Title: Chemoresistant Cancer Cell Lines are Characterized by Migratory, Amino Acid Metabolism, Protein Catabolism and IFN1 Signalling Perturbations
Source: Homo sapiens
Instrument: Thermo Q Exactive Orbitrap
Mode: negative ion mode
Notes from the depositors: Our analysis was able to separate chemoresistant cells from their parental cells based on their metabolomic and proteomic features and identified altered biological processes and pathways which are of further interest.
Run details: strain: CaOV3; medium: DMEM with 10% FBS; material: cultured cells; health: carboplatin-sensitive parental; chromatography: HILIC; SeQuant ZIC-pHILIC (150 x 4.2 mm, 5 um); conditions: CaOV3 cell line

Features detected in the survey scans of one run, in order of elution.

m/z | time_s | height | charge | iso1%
380.8504 | 976 | 5.9e5 | - | -
180.9516 | 977 | 5.3e6 | - | -
136.9618 | 977 | 3.2e6 | - | -
260.8918 | 977 | 2.8e6 | - | -
383.1122 | 977 | 2.4e6 | 1 | 16
220.8994 | 977 | 2.3e6 | - | -
202.9335 | 977 | 1.2e6 | - | -
358.8685 | 977 | 1.2e6 | - | -
456.8452 | 977 | 7.1e5 | - | -
314.9049 | 978 | 3.0e6 | - | -
336.8867 | 978 | 2.3e6 | - | -
132.9461 | 978 | 1.4e6 | - | -
434.8633 | 978 | 9.2e5 | - | -
98.9735 | 978 | 6.7e5 | - | -
243.0271 | 978 | 6.0e5 | - | -
176.9356 | 979 | 3.9e6 | - | -
292.9231 | 979 | 1.7e6 | - | -
198.9172 | 979 | 1.5e6 | - | -
191.0201 | 979 | 1.4e6 | - | -
412.8815 | 979 | 1.1e6 | - | -
352.8609 | 979 | 6.9e5 | - | -
481.0895 | 980 | 5.9e5 | - | -
232.7634 | 981 | 1.5e6 | - | -
236.8733 | 981 | 8.6e5 | - | -
242.9906 | 981 | 7.5e5 | - | -
428.0565 | 982 | 1.6e6 | 1 | 14
144.0664 | 982 | 6.8e5 | - | -
145.0236 | 982 | 5.6e5 | - | -
406.0747 | 983 | 4.0e6 | 1 | 12
232.9019 | 983 | 1.5e6 | - | -
240.8894 | 983 | 1.5e6 | - | -
264.1083 | 983 | 1.2e6 | - | -
264.9725 | 983 | 6.0e5 | - | -
526.0333 | 983 | 5.3e5 | - | -
188.0561 | 984 | 1.8e6 | - | -
276.8660 | 984 | 7.7e5 | - | -
330.0800 | 985 | 2.8e6 | 1 | 13
166.9957 | 985 | 1.5e6 | - | -
289.0326 | 985 | 8.8e5 | - | -
182.9698 | 985 | 5.4e5 | - | -
274.1404 | 987 | 9.9e5 | - | -
152.9357 | 987 | 5.8e5 | - | -
218.8278 | 987 | 5.6e5 | - | -
346.0539 | 988 | 1.0e6 | - | -
90.0275 | 989 | 3.7e6 | - | -
487.3047 | 989 | 3.0e6 | - | -
174.9177 | 989 | 2.4e6 | - | -
489.3019 | 989 | 1.0e6 | 1 | 34
713.4734 | 989 | 6.0e5 | - | -
103.0034 | 990 | 3.8e6 | - | -
193.0351 | 990 | 7.5e5 | - | -
294.0826 | 992 | 4.7e6 | 1 | 12
196.9255 | 992 | 2.5e6 | - | -
204.9129 | 992 | 2.1e6 | - | -
488.3079 | 992 | 8.0e5 | - | -
260.8793 | 992 | 7.1e5 | - | -
351.1038 | 993 | 2.3e6 | 1 | 13
256.8633 | 993 | 1.5e6 | - | -
168.9905 | 994 | 1.9e6 | - | -
200.9416 | 994 | 1.3e6 | - | -
138.9412 | 995 | 2.5e6 | - | -
132.9998 | 996 | 1.4e6 | - | -
94.9803 | 997 | 2.5e6 | - | -
210.9622 | 999 | 9.8e5 | - | -
182.9309 | 1000 | 3.0e6 | - | -
133.0275 | 1000 | 2.6e6 | - | -
133.0338 | 1000 | 2.4e6 | - | -
154.9960 | 1000 | 1.4e6 | - | -
230.9124 | 1000 | 1.3e6 | - | -
132.9909 | 1000 | 7.9e5 | - | -
167.9968 | 1000 | 5.6e5 | - | -
183.1387 | 1001 | 7.0e5 | - | -
268.9464 | 1001 | 5.5e5 | - | -
184.0012 | 1001 | 5.3e5 | - | -
587.0281 | 1002 | 1.3e6 | - | -
270.9259 | 1002 | 7.1e5 | - | -
232.9700 | 1002 | 7.1e5 | - | -
226.9362 | 1003 | 1.5e6 | - | -
232.9105 | 1003 | 9.3e5 | - | -
282.8872 | 1003 | 9.2e5 | - | -
289.1148 | 1004 | 1.3e6 | - | -
308.8821 | 1004 | 1.1e6 | - | -
292.9081 | 1004 | 6.5e5 | - | -
624.9843 | 1005 | 5.5e5 | - | -
282.0198 | 1005 | 4.0e6 | 2 | 21
95.9855 | 1006 | 4.2e6 | - | -
131.0904 | 1006 | 9.2e5 | - | -
702.9586 | 1007 | 7.3e5 | - | -
89.0184 | 1007 | 5.9e5 | - | -
740.9146 | 1007 | 5.9e5 | - | -
134.9253 | 1008 | 2.0e6 | - | -
640.9576 | 1008 | 1.3e6 | 1 | 27
89.0345 | 1008 | 5.6e5 | - | -
190.8916 | 1010 | 2.0e6 | - | -
152.9593 | 1011 | 5.9e5 | - | -
320.8429 | 1012 | 1.7e6 | - | -
276.8531 | 1012 | 1.7e6 | - | -
234.8814 | 1013 | 9.2e5 | - | -
382.8430 | 1013 | 7.6e5 | - | -
445.0621 | 1015 | 8.7e5 | - | -
414.7653 | 1015 | 5.6e5 | - | -
272.8372 | 1015 | 2.3e6 | - | -
345.1062 | 1015 | 1.7e6 | 1 | 19
222.8847 | 1015 | 8.3e5 | - | -
487.3045 | 1016 | 2.2e6 | - | -
420.7989 | 1016 | 1.3e6 | - | -
520.7549 | 1016 | 7.1e5 | - | -
373.1121 | 1017 | 1.5e6 | - | -
713.4728 | 1017 | 6.8e5 | - | -
216.8300 | 1018 | 3.2e6 | - | -
358.7985 | 1018 | 1.4e6 | - | -
259.0153 | 1019 | 3.2e6 | - | -
358.9713 | 1019 | 1.1e6 | - | -
114.9358 | 1019 | 1.0e6 | - | -
472.7495 | 1019 | 7.3e5 | - | -
344.0317 | 1019 | 6.6e5 | - | -
293.1351 | 1020 | 9.6e5 | - | -
168.0065 | 1020 | 7.0e5 | - | -
396.9277 | 1021 | 8.4e5 | - | -
300.9835 | 1021 | 7.2e5 | - | -
314.9820 | 1021 | 5.7e5 | - | -
488.3081 | 1021 | 5.5e5 | - | -
260.0231 | 1022 | 1.8e6 | 1 | 13
274.8352 | 1022 | 6.7e5 | - | -
90.9356 | 1022 | 5.4e5 | - | -
410.7487 | 1024 | 6.3e5 | - | -
310.7933 | 1024 | 5.5e5 | - | -
144.9906 | 1026 | 1.1e6 | - | -
372.7931 | 1026 | 1.1e6 | - | -
98.9488 | 1026 | 5.7e5 | - | -
127.8971 | 1027 | 3.2e6 | - | -
188.9803 | 1027 | 1.8e6 | - | -
101.0605 | 1027 | 7.4e5 | - | -
91.0284 | 1027 | 6.1e5 | - | -
228.8475 | 1027 | 5.9e5 | - | -
326.8922 | 1027 | 5.7e5 | - | -
165.0189 | 1027 | 5.3e5 | - | -
189.0515 | 1028 | 7.8e5 | - | -
199.9084 | 1028 | 5.3e5 | - | -
512.6824 | 1029 | 1.2e6 | - | -
338.8148 | 1030 | 3.8e6 | - | -
698.6852 | 1030 | 8.9e5 | - | -
416.9502 | 1031 | 1.5e6 | - | -
516.9093 | 1031 | 1.4e6 | - | -
505.9872 | 1031 | 1.0e6 | - | -
183.0060 | 1031 | 8.9e5 | - | -
340.8134 | 1031 | 6.1e5 | - | -
478.9506 | 1032 | 3.0e6 | 1 | 13
300.8590 | 1032 | 2.2e6 | - | -
119.0014 | 1032 | 9.8e5 | - | -
97.9836 | 1032 | 7.2e5 | - | -
130.0325 | 1033 | 2.0e6 | - | -
146.0456 | 1033 | 1.1e6 | - | -
200.0560 | 1033 | 8.6e5 | - | -
616.8663 | 1033 | 8.3e5 | - | -
363.0207 | 1033 | 5.6e5 | - | -
262.9028 | 1034 | 1.5e6 | - | -
325.0646 | 1034 | 5.6e5 | - | -
177.9311 | 1035 | 2.6e6 | - | -
578.9075 | 1035 | 7.3e5 | - | -
316.9676 | 1035 | 3.6e6 | - | -
151.5396 | 1035 | 1.7e6 | - | -
217.0115 | 1035 | 1.5e6 | - | -
272.9781 | 1035 | 1.5e6 | - | -
156.9132 | 1035 | 1.3e6 | - | -
242.8947 | 1035 | 9.6e5 | - | -
244.0458 | 1035 | 5.6e5 | - | -
516.8751 | 1036 | 1.1e6 | - | -
638.6832 | 1036 | 1.0e6 | - | -
554.8333 | 1036 | 8.6e5 | - | -
456.8780 | 1036 | 6.1e5 | - | -
356.9219 | 1036 | 5.8e5 | - | -
279.0120 | 1037 | 3.9e6 | 1 | 11
440.1315 | 1037 | 3.5e6 | 1 | 26
354.9235 | 1037 | 2.1e6 | - | -
454.8793 | 1037 | 1.5e6 | - | -
416.9239 | 1037 | 8.8e5 | - | -
543.9436 | 1037 | 6.9e5 | - | -
440.7697 | 1037 | 6.1e5 | - | -
98.9488 | 1037 | 5.9e5 | - | -
219.5622 | 1038 | 3.8e6 | - | -
218.9133 | 1038 | 9.3e5 | - | -
359.1191 | 1038 | 6.6e5 | - | -
516.0433 | 1038 | 5.9e5 | - | -
318.9661 | 1038 | 5.7e5 | - | -
478.0875 | 1039 | 1.0e6 | - | -
261.0012 | 1040 | 5.7e5 | - | -
336.0251 | 1041 | 1.4e6 | - | -
220.0639 | 1041 | 9.6e5 | - | -
200.9028 | 1042 | 2.8e6 | - | -
324.0461 | 1042 | 2.4e6 | - | -
711.0124 | 1042 | 1.2e6 | - | -
337.0233 | 1042 | 1.1e6 | - | -
254.8720 | 1043 | 2.9e6 | - | -
688.0575 | 1043 | 2.0e6 | - | -
513.3281 | 1043 | 1.7e6 | 1 | 41
727.0091 | 1043 | 1.3e6 | 1 | 28
172.9254 | 1043 | 7.9e5 | - | -
725.0109 | 1044 | 3.6e6 | - | -
162.9472 | 1044 | 3.6e6 | - | -
689.0538 | 1044 | 1.8e6 | - | -
762.9662 | 1044 | 8.8e5 | - | -
739.4959 | 1044 | 7.8e5 | - | -
338.0230 | 1044 | 5.4e5 | - | -
141.9735 | 1045 | 1.3e6 | - | -
677.0530 | 1045 | 9.3e5 | 1 | 34
306.5684 | 1045 | 6.2e5 | - | -
748.9700 | 1045 | 5.5e5 | - | -
673.0569 | 1045 | 2.0e6 | 1 | 38
256.8699 | 1045 | 7.2e5 | - | -
530.9141 | 1045 | 6.6e5 | - | -
715.0092 | 1045 | 6.0e5 | - | -
580.8927 | 1045 | 5.9e5 | - | -
175.0357 | 1046 | 1.8e6 | - | -
726.0134 | 1046 | 1.0e6 | - | -
713.0103 | 1046 | 9.8e5 | - | -
343.0233 | 1046 | 8.2e5 | 2 | 28
324.5476 | 1046 | 8.1e5 | - | -
712.0147 | 1046 | 6.1e5 | - | -
336.5259 | 1046 | 6.0e5 | - | -
132.0299 | 1046 | 5.5e5 | - | -
862.9225 | 1047 | 6.5e5 | - | -
536.7288 | 1048 | 3.2e6 | - | -
498.7731 | 1048 | 2.7e6 | - | -
598.7293 | 1048 | 1.6e6 | - | -
824.9671 | 1048 | 1.0e6 | 1 | 35
574.6835 | 1048 | 9.0e5 | 1 | 30
677.4956 | 1048 | 6.8e5 | 1 | 46
438.7710 | 1049 | 2.9e6 | - | -
94.9803 | 1049 | 2.5e6 | 1 | 10
451.3278 | 1049 | 2.3e6 | 1 | 35
400.8152 | 1049 | 2.2e6 | - | -
432.7367 | 1049 | 7.4e5 | - | -
162.9535 | 1049 | 6.9e5 | - | -
338.0657 | 1049 | 6.5e5 | - | -
371.5375 | 1050 | 1.4e6 | - | -
738.6400 | 1050 | 6.4e5 | - | -
237.8641 | 1051 | 1.0e6 | - | -
240.8566 | 1051 | 6.9e5 | - | -
798.6413 | 1051 | 5.5e5 | - | -
216.9154 | 1052 | 5.0e6 | - | -
360.8612 | 1052 | 2.5e6 | - | -
294.8250 | 1052 | 1.5e6 | - | -
744.0831 | 1052 | 5.7e5 | - | -
292.8270 | 1053 | 4.8e6 | - | -
376.7704 | 1053 | 1.7e6 | - | -
736.6410 | 1053 | 9.8e5 | - | -
476.7260 | 1053 | 8.2e5 | - | -
676.6394 | 1053 | 6.8e5 | - | -
514.6822 | 1053 | 6.2e5 | - | -
637.6869 | 1053 | 5.3e5 | - | -
184.9852 | 1054 | 6.8e5 | - | -
538.7272 | 1055 | 1.6e6 | - | -
500.7717 | 1055 | 1.1e6 | - | -
600.7280 | 1055 | 8.4e5 | - | -
117.9627 | 1055 | 6.0e5 | - | -
374.7720 | 1055 | 4.8e6 | 1 | 4
118.9574 | 1055 | 3.2e6 | - | -
674.6406 | 1055 | 1.0e6 | 1 | 20
98.9489 | 1055 | 6.2e5 | - | -
362.8596 | 1055 | 5.8e5 | - | -
636.6848 | 1056 | 1.9e6 | - | -
430.7383 | 1056 | 1.7e6 | - | -
140.9786 | 1056 | 6.3e5 | - | -
437.7755 | 1056 | 5.6e5 | - | -
97.9835 | 1058 | 6.5e5 | - | -
474.7268 | 1059 | 1.6e6 | - | -
196.8664 | 1067 | 9.3e5 | - | -
326.0733 | 1067 | 6.7e5 | - | -
386.0945 | 1069 | 3.2e6 | 2 | 39
773.1959 | 1069 | 3.2e6 | 1 | 37
849.1082 | 1069 | 7.8e5 | - | -
811.1522 | 1070 | 1.5e6 | - | -
236.0231 | 1071 | 5.8e5 | - | -
588.0732 | 1079 | 5.5e5 | - | -
107.9338 | 1083 | 6.1e5 | - | -
247.0568 | 1084 | 5.6e5 | - | -
105.9356 | 1086 | 1.3e6 | - | -
227.7931 | 1088 | 3.3e6 | - | -
303.7648 | 1092 | 1.0e6 | - | -
101.0605 | 1094 | 5.9e5 | - | -
305.7627 | 1095 | 7.0e5 | - | -
94.9803 | 1102 | 2.4e6 | - | -
301.7668 | 1104 | 7.5e5 | - | -
409.1091 | 1106 | 1.1e6 | 1 | 18
262.0563 | 1114 | 7.9e5 | - | -
94.9803 | 1117 | 2.0e6 | - | -
604.0686 | 1117 | 8.8e5 | - | -
88.9878 | 1119 | 8.1e5 | - | -
94.9803 | 1120 | 2.2e6 | - | -
96.9598 | 1122 | 2.2e6 | - | -
172.9167 | 1124 | 1.2e6 | - | -
90.9711 | 1124 | 1.1e6 | - | -
310.7326 | 1125 | 3.5e6 | - | -
228.9751 | 1125 | 3.3e6 | 1 | 9
246.9767 | 1125 | 5.6e5 | - | -
272.8266 | 1127 | 8.0e5 | - | -
381.6990 | 1127 | 5.8e5 | - | -
314.7283 | 1127 | 4.8e6 | - | -
111.0084 | 1127 | 3.8e6 | 1 | 4
316.7259 | 1127 | 1.9e6 | - | -
298.7603 | 1127 | 1.5e6 | - | -
288.9177 | 1127 | 1.2e6 | - | -
401.6628 | 1127 | 1.0e6 | - | -
403.6607 | 1127 | 9.9e5 | - | -
194.8682 | 1127 | 9.5e5 | - | -
290.9154 | 1127 | 8.9e5 | - | -
296.7624 | 1128 | 5.3e6 | - | -
190.8822 | 1128 | 2.8e6 | - | -
294.9928 | 1128 | 1.2e6 | - | -
174.9080 | 1128 | 8.7e5 | - | -
326.9431 | 1128 | 7.9e5 | - | -
288.9865 | 1129 | 4.8e6 | 1 | 7
196.9157 | 1129 | 2.1e6 | - | -
136.9134 | 1129 | 9.4e5 | - | -
308.7944 | 1129 | 6.7e5 | - | -
191.0483 | 1129 | 6.7e5 | - | -
254.8627 | 1129 | 5.5e5 | - | -
482.9599 | 1129 | 5.4e5 | - | -
270.8393 | 1130 | 1.3e6 | - | -
330.8505 | 1131 | 1.6e6 | - | -
152.9173 | 1131 | 1.3e6 | - | -
368.8056 | 1131 | 1.2e6 | - | -
234.8806 | 1131 | 1.1e6 | - | -
216.9083 | 1132 | 1.5e6 | - | -
152.9262 | 1132 | 1.3e6 | - | -
195.9258 | 1132 | 1.2e6 | - | -
428.8172 | 1132 | 6.0e5 | - | -
97.9592 | 1132 | 5.9e5 | - | -
118.9417 | 1133 | 2.0e6 | - | -
196.9312 | 1133 | 1.4e6 | - | -
85.0290 | 1133 | 1.1e6 | - | -
176.9165 | 1133 | 7.6e5 | - | -
520.0539 | 1133 | 6.3e5 | - | -
504.7287 | 1133 | 6.1e5 | - | -
209.8274 | 1134 | 1.1e6 | - | -
196.8559 | 1135 | 6.6e5 | - | -
230.7658 | 1136 | 3.0e6 | - | -
234.7610 | 1137 | 3.8e6 | - | -
236.7585 | 1137 | 1.5e6 | - | -
194.8582 | 1137 | 9.4e5 | - | -
270.9072 | 1137 | 5.8e5 | - | -
422.0866 | 1137 | 2.6e6 | 1 | 18
210.5397 | 1137 | 5.6e5 | - | -
402.0451 | 1137 | 5.5e5 | - | -
304.0780 | 1139 | 3.5e6 | - | -
286.0676 | 1142 | 5.3e5 | - | -
94.9803 | 1145 | 2.1e6 | - | -
98.9666 | 1145 | 1.7e6 | - | -
118.8967 | 1145 | 9.8e5 | - | -
383.6969 | 1148 | 1.2e6 | - | -
385.6950 | 1149 | 1.0e6 | - | -
94.9804 | 1151 | 2.3e6 | - | -
220.8868 | 1152 | 6.3e5 | - | -
114.9015 | 1155 | 5.1e6 | - | -
452.3311 | 1156 | 6.0e5 | - | -
116.8993 | 1157 | 3.6e6 | - | -
94.9804 | 1158 | 2.3e6 | - | -
225.1604 | 1160 | 2.4e6 | - | -
100.9853 | 1161 | 1.3e6 | - | -
514.3273 | 1165 | 6.6e5 | - | -
94.9804 | 1168 | 2.0e6 | - | -
90.9711 | 1168 | 8.0e5 | - | -
487.3047 | 1170 | 1.1e6 | - | -
94.9803 | 1175 | 2.0e6 | - | -
147.0296 | 1182 | 1.3e6 | - | -
601.0075 | 1182 | 9.5e5 | 1 | 20
616.9788 | 1182 | 6.0e5 | 1 | 23
289.0095 | 1183 | 1.3e6 | - | -
94.9803 | 1186 | 1.9e6 | - | -
90.9711 | 1190 | 9.6e5 | - | -
96.9695 | 1194 | 4.4e6 | - | -
94.9803 | 1194 | 2.1e6 | - | -
156.9428 | 1194 | 5.6e5 | - | -
129.0192 | 1196 | 8.3e5 | - | -
173.0088 | 1196 | 8.3e5 | 1 | 11
100.9853 | 1204 | 1.1e6 | - | -
342.0436 | 1213 | 3.9e6 | 1 | 15
146.0456 | 1213 | 2.2e6 | - | -
110.0246 | 1213 | 2.1e6 | 1 | 7
663.1122 | 1213 | 1.6e6 | 1 | 31
128.5271 | 1213 | 1.1e6 | - | -
213.0639 | 1213 | 6.7e5 | - | -
418.0382 | 1213 | 1.9e6 | - | -
358.0077 | 1213 | 1.8e6 | 1 | 19
111.0083 | 1213 | 1.6e6 | - | -
172.0612 | 1213 | 1.4e6 | - | -
137.5323 | 1213 | 6.1e5 | - | -
381.9794 | 1213 | 5.8e5 | - | -
417.9599 | 1214 | 3.0e6 | 1 | 14
512.0884 | 1214 | 8.6e5 | - | -
703.0498 | 1214 | 5.8e5 | - | -
284.0407 | 1215 | 3.1e6 | - | -
196.0611 | 1215 | 1.0e6 | 1 | 13
320.0108 | 1215 | 8.2e5 | - | -
679.0805 | 1215 | 6.9e5 | 1 | 26
984.1814 | 1215 | 6.8e5 | - | -
319.9906 | 1216 | 8.4e5 | - | -
90.9711 | 1220 | 1.1e6 | - | -
87.0085 | 1220 | 7.0e5 | - | -
